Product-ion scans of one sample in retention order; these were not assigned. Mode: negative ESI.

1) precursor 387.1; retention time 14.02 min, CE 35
m/z,RA (%)
341.2,100

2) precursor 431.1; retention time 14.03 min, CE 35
m/z,RA (%)
341.1,100
342.2,12

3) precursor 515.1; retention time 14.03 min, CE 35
m/z,RA (%)
469.0,100
173.0,45
431.1,20

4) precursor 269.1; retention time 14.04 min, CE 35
m/z,RA (%)
179.0,100
88.9,50
161.1,8

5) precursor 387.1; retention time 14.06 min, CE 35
m/z,RA (%)
341.1,100

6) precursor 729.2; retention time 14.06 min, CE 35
m/z,RA (%)
386.2,100
385.3,72
387.1,52
708.3,48
711.4,23
512.5,16
681.9,12
692.6,9
221.1,8
583.4,7
709.5,6
567.0,6
620.4,6
251.1,5
223.2,5
613.4,5

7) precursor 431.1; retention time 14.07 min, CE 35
m/z,RA (%)
341.2,100
342.1,10

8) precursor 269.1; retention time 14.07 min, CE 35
m/z,RA (%)
178.9,100
88.9,45
161.0,4

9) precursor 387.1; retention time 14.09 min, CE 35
m/z,RA (%)
341.1,100

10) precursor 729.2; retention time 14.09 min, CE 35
m/z,RA (%)
386.1,100
708.1,86
385.2,81
387.4,74
593.7,36
708.7,34
710.5,33
502.9,27
512.3,24
711.2,23
566.3,22
613.3,22
511.7,20
283.0,20
494.4,17
603.4,16
709.4,13
489.3,13
325.0,12
567.5,10
280.4,10
685.4,9
445.2,8
555.4,6
297.0,5
471.2,4
545.6,4

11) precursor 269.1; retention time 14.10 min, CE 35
m/z,RA (%)
179.0,100
89.0,49
161.0,6
143.0,4

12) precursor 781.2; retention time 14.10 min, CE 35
m/z,RA (%)
762.5,100
732.5,27
611.5,16
439.1,16
292.4,15
386.2,15
451.3,13
515.2,13
763.3,12
387.5,11
651.5,7
559.5,7
634.2,6
264.5,6
652.5,6
750.6,5
739.3,4

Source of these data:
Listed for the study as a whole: food metagenome, blank sample
Mass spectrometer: LTQ-FT (Thermo Fisher Scientific)
Sample: organism: food metagenome; food: Lactic acid bacteria beverages
Title: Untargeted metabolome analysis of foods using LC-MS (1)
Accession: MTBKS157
